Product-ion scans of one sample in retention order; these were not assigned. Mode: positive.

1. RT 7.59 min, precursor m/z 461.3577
strong (>30%): 171.138 387.270
medium (5-30%): 80.945 99.115 172.158 184.885 205.110 220.936 223.890 265.196 268.103 301.137 304.268 329.270 350.378 381.804 391.235 403.305 406.887 416.151 420.457 457.467 458.263 459.183 459.342 459.396

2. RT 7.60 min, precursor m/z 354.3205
strong (>30%): 331.303 354.319
medium (5-30%): 77.005 95.020 111.062 111.115 113.079 114.043 127.093 141.108 153.163 154.053 183.119 235.108 251.045 253.236 273.143 295.981 310.347 313.292 321.285 332.312 333.312 334.304 337.310 338.183 338.332 338.362

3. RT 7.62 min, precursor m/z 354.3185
strong (>30%): 143.089 230.138 313.289 331.305 332.313 338.347 354.316
medium (5-30%): 77.007 86.094 99.063 113.075 117.086 121.068 127.091 148.091 149.103 210.189 268.244 271.136 301.252 310.321 311.342 314.299 321.124 325.177 337.178 350.322 352.279

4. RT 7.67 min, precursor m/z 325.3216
strong (>30%): 109.097 267.265 285.276 303.296 325.318
medium (5-30%): 97.099 117.091 123.114 125.062 140.084 141.169 158.958 193.192 201.154 215.194 219.149 251.909 256.906 268.269 277.885 280.296 283.149 283.267 284.299 286.282 298.700 308.151 310.192

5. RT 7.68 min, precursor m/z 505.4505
strong (>30%): 82.988 124.096 172.095 175.031 177.108 194.047 197.075 265.191 273.100 280.186 283.206 338.325 366.061 375.147 376.323 393.129 404.256 417.381 422.208 423.258 447.390 463.286 465.188 466.153 480.819 490.453 503.341 503.845

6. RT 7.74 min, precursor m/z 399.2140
strong (>30%): 399.212
medium (5-30%): 104.045 124.121 133.087 155.057 185.894 200.099 219.174 222.133 243.081 276.123 300.146 301.136 318.896 342.196 344.005 351.337 355.197 355.299 357.152 357.280 359.308 390.239 397.262 397.309
weak (<5%): 199.136 281.164 317.311

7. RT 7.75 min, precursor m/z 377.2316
strong (>30%): 95.086 141.042 156.141 181.129 246.858
medium (5-30%): 106.059 157.144 211.099 231.103 258.229 259.243 274.203 304.294 305.120 323.360 330.243 337.213 339.319 341.311 360.300 362.330 375.276 377.228

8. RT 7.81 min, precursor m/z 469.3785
strong (>30%): 469.379
medium (5-30%): 149.033 287.179 457.315
weak (<5%): 104.967 183.055 184.886 212.070 239.088 241.041 246.829 288.180 296.676 321.235 335.177 359.292 378.374 379.372 381.338 401.001 413.180 424.184 427.269 431.223 445.228 446.832 450.440 467.322

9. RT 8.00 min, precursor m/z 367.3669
strong (>30%): 110.102 123.117 180.141 182.189 232.996 237.081 252.849 279.185 281.208 294.221 296.274 297.291 298.877 319.234 323.300 323.346 333.318 349.332 351.319 352.322 365.357
medium (5-30%): 289.950 295.204 321.291 365.265

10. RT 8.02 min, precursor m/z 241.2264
strong (>30%): 99.111 110.058 141.161 156.154 156.982 173.094 200.105 207.140 224.117 225.085 241.223
medium (5-30%): 160.096 172.094
weak (<5%): 196.198 208.043 223.041

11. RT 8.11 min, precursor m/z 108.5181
strong (>30%): 97.011 97.517 98.511

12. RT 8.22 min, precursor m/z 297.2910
strong (>30%): 297.289
medium (5-30%): 89.058 98.981 145.120 147.014 163.156 182.896 184.888 185.118 188.775 209.168 214.140 224.077 233.900 237.257 239.242 240.236 252.879 255.294 256.936 257.249 257.924 278.280 284.134
weak (<5%): 106.036 286.250 286.320

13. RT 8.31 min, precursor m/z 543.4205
strong (>30%): 162.007 187.138 229.116 236.139 245.846 309.233 413.280 414.214 435.962 442.228 472.990 543.424
medium (5-30%): 170.999 200.948 250.956 314.965 316.031 329.280 343.781 393.022 405.191 429.296 430.318 431.788 452.805 483.407 487.379 488.376

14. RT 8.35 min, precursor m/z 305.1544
strong (>30%): 90.974 111.860 120.081 121.013 136.075 137.968 138.915 147.996 152.068 185.884 187.874 199.090 242.017 249.136 263.087 269.870 276.128 285.271 303.161 303.218 303.249

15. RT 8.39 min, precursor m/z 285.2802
strong (>30%): 285.283
medium (5-30%): 83.088 89.058 93.071 97.099 98.101 101.061 102.088 103.074 113.134 115.077 117.090 125.098 134.985 136.101 148.934 153.126 153.140 167.142 187.096 200.174 201.183 208.030 219.199 222.868 243.230 249.152 261.902

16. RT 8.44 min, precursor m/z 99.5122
strong (>30%): 99.512
weak (<5%): 86.973

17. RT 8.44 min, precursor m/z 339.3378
strong (>30%): 339.341
medium (5-30%): 85.099 86.094 125.093 143.123 147.081 196.086 210.227 220.184 224.087 228.216 229.127 256.261 256.901 279.270 280.078 281.100 294.322 296.116 299.130 303.308 321.168 321.307 322.324 337.107 337.183 337.307
weak (<5%): 195.171

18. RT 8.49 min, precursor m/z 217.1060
strong (>30%): 217.108
medium (5-30%): 90.973 109.075 114.065 133.930 171.114 177.132 198.959 199.062 200.938
weak (<5%): 195.013

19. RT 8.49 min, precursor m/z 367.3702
strong (>30%): 165.980 184.888 198.903 267.275 360.768 365.350 367.372
medium (5-30%): 159.114 180.172 204.121 206.103 210.184 211.223 224.018 225.052 229.738 231.989 253.117 254.095 283.271 284.826 295.894 322.355 322.874 347.361 349.194 350.313 365.283

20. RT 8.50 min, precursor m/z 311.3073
strong (>30%): 213.109 247.155 270.296 311.307
medium (5-30%): 82.945 123.153 125.138 131.090 193.196 197.162 214.201 226.953 229.145 251.188 291.268 293.212 293.263
weak (<5%): 158.946 167.794 221.076

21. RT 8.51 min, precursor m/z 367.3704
strong (>30%): 113.094 114.973 137.094 137.133 141.042 141.106 143.121 152.037 165.014 172.101 173.115 175.040 183.193 184.886 187.061 203.052 227.262 238.257 256.109 277.102 282.132 295.330 300.815 310.194 322.342 323.317 353.218 365.139

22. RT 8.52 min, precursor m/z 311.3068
strong (>30%): 82.951 183.158 223.162 311.304
medium (5-30%): 105.070 116.104 133.990 158.963 228.051 240.243 253.231 255.870 256.258 257.099 265.050 267.187 270.195 278.225 295.272
weak (<5%): 255.746 257.051

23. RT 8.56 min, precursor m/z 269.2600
strong (>30%): 269.260
medium (5-30%): 101.061 147.096 171.961 186.113 187.113 199.167 202.042 206.966 209.197 212.080 226.975 227.955 229.173 233.081 267.246
weak (<5%): 132.849 174.063

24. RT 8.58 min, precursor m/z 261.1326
strong (>30%): 261.132
medium (5-30%): 121.084 184.104 184.895 203.095 218.139 243.882 259.121
weak (<5%): 177.212 207.152 221.861

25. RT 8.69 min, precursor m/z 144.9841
strong (>30%): 121.967 131.962 144.984
medium (5-30%): 103.957 105.959 107.067 122.972 143.121
weak (<5%): 133.986

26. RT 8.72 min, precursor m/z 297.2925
strong (>30%): 80.944 107.972 152.045 168.202 184.889 252.885 269.142 297.291
medium (5-30%): 85.090 97.104 182.068 185.878 203.163 210.889 212.078 228.893 234.032 235.245 239.238 240.118 252.205 257.164 270.177 275.269 279.142 280.169 281.162 295.276

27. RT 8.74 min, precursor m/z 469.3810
strong (>30%): 469.381
medium (5-30%): 90.977 132.986 144.088 160.101 162.908 183.206 204.070 205.117 216.933 217.031 219.139 224.207 256.860 279.204 287.169 297.168 299.238 383.775 388.310 395.161 401.171 427.279 428.291 464.158 467.205 467.376 467.434

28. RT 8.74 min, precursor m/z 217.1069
strong (>30%): 217.106
medium (5-30%): 80.949 82.949 106.034 125.087 159.097 191.094

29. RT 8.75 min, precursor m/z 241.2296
strong (>30%): 241.233
medium (5-30%): 109.100 178.958 184.887 224.209
weak (<5%): 201.054

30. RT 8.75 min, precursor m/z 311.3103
strong (>30%): 144.110 148.087 155.139 168.191 197.163 199.178 228.123 243.935 311.310
medium (5-30%): 97.100 114.980 139.073 147.958 180.178 182.161 203.179 221.843 224.242 227.005 228.150 268.297 269.190 269.304 283.187 296.038 309.285
weak (<5%): 237.236

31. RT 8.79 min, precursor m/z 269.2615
strong (>30%): 154.063 171.098 186.119 188.096 225.028 238.131 269.259
medium (5-30%): 113.058 135.002 138.029 155.057 172.099 185.116 212.111 223.118 225.124 226.241 228.237
weak (<5%): 174.034

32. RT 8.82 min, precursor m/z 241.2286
strong (>30%): 99.120 241.229
medium (5-30%): 125.024 127.141 129.111 145.099 147.089 172.099 177.013 184.892 193.132 205.111

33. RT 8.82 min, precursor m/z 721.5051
strong (>30%): 183.163 200.068 228.144 309.032 340.132 367.361 382.307 384.046 384.149 418.708 424.017 445.334 495.262 497.375 542.286 581.227 607.388 608.403 663.449 664.456 678.529 685.440 704.882 718.637 718.700 719.014 719.533 721.513

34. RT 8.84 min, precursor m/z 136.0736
strong (>30%): 136.074
medium (5-30%): 102.910 109.078 117.969

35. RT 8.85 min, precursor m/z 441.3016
strong (>30%): 135.009 178.025 319.347 376.340 421.915 441.304
medium (5-30%): 195.055 216.925 219.168 221.925 242.854 273.098 274.256 274.882 299.974 307.238 334.309 342.777 352.187 353.688 361.376 366.371 372.335 380.311 383.154 389.693 391.209 411.389

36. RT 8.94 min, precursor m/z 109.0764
strong (>30%): 109.077
medium (5-30%): 100.510
weak (<5%): 81.020 104.225

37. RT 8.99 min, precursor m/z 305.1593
strong (>30%): 113.063 133.989 138.052 146.912 148.934 162.996 173.049 184.940 201.860 203.184 206.199 207.887 236.902 236.929 246.165 259.059 261.012 303.153 303.233
medium (5-30%): 144.924 185.056 220.996 291.766

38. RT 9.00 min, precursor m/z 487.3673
strong (>30%): 487.371
medium (5-30%): 136.066 161.096 176.149 201.953 205.107 208.909 218.929 224.084 225.162 231.186 235.087 246.127 247.067 279.180 307.098 318.909 327.865 360.318 370.790 384.361 401.352 418.796 443.321 471.238 484.396 485.348 485.404

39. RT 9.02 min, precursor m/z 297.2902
strong (>30%): 85.084 90.973 125.133 140.992 171.114 175.946 182.893 184.124 184.893 212.073 227.948 252.875 283.170 297.290
medium (5-30%): 140.900 169.104 185.890 224.030 254.281 255.157 275.013 295.302
weak (<5%): 80.059 257.867

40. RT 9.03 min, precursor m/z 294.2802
strong (>30%): 82.943 90.975 108.068 111.077 158.961 158.988 168.141 181.101 193.005 196.214 197.872 226.950 236.168 249.997 251.893 277.104 294.283
medium (5-30%): 110.091 114.122 115.105 127.114 165.918 182.152 205.090 232.901 292.265
weak (<5%): 159.023

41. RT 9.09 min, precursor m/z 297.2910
strong (>30%): 184.887 297.289
medium (5-30%): 102.065 158.972 161.020 180.947 194.197 206.979 230.872 237.131 239.156 252.883 253.239 254.209 256.146 281.166 295.294
weak (<5%): 190.909 279.901

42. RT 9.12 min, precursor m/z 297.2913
strong (>30%): 184.891 297.289
medium (5-30%): 107.849 131.069 140.042 141.164 141.857 155.049 161.012 186.001 199.180 204.027 229.006 239.119 250.126 251.118 252.888 266.147 269.113 280.257 295.295
weak (<5%): 263.242

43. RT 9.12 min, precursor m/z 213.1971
strong (>30%): 113.083 134.095 140.042 153.063 153.161 161.134 168.118 170.192 183.157 190.991 213.195
medium (5-30%): 195.093

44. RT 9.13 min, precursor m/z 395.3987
strong (>30%): 322.259 378.297 393.205 393.376 395.402
medium (5-30%): 89.062 90.978 95.084 97.099 97.121 121.097 165.159 187.115 196.116 225.081 225.879 226.198 235.926 251.165 258.982 260.136 322.287 337.237 353.400 377.315 378.374 379.369 380.318

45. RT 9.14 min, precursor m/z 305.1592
strong (>30%): 305.156
medium (5-30%): 82.945 90.982 107.971 138.911 165.107 173.093 207.131 249.137 264.253 284.017 303.104 303.142
weak (<5%): 114.047 136.996 158.973 165.813 172.926 208.108

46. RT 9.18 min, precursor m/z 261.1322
strong (>30%): 261.132
medium (5-30%): 90.976 125.035 174.039 202.126 203.062 212.998 259.113

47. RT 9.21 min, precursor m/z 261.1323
strong (>30%): 261.131
medium (5-30%): 111.065 134.999 136.080 162.991 178.117 189.097 202.097 203.153 231.141 242.101
weak (<5%): 91.069 121.949 186.229 218.123 259.114

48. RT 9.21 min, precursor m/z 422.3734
strong (>30%): 90.977 97.101 155.054 156.999 158.960 162.908 185.113 194.097 216.924 226.951 226.977 231.062 250.211 251.219 254.085 284.817 292.133 293.085 295.281 333.308 349.323 352.888 368.893 376.323 377.328 379.369 420.415 422.378

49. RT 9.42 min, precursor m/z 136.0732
strong (>30%): 109.073 117.959 136.077

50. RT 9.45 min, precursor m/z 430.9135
strong (>30%): 103.049 107.963 124.072 158.964 175.113 194.857 226.952 227.960 229.006 253.879 292.887 301.055 346.304 362.919 371.169 372.902 381.874 384.969 402.935 412.170 416.427 428.144 428.349 429.145 429.323
medium (5-30%): 296.865 383.290 402.436

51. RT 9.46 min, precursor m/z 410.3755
strong (>30%): 410.378
medium (5-30%): 97.105 107.086 112.111 118.974 123.033 128.116 142.126 174.015 195.126 198.179 219.208 224.196 225.210 226.950 249.064 257.117 316.308 319.189 332.290 338.341 339.356 365.352 371.167 376.320 377.308 394.360 408.357

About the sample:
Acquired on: maXis
Sample: method: C18 reversed-phase, positive mode, maXis; run type: blank
Project: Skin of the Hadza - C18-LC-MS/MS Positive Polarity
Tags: food, honey, plants, environment
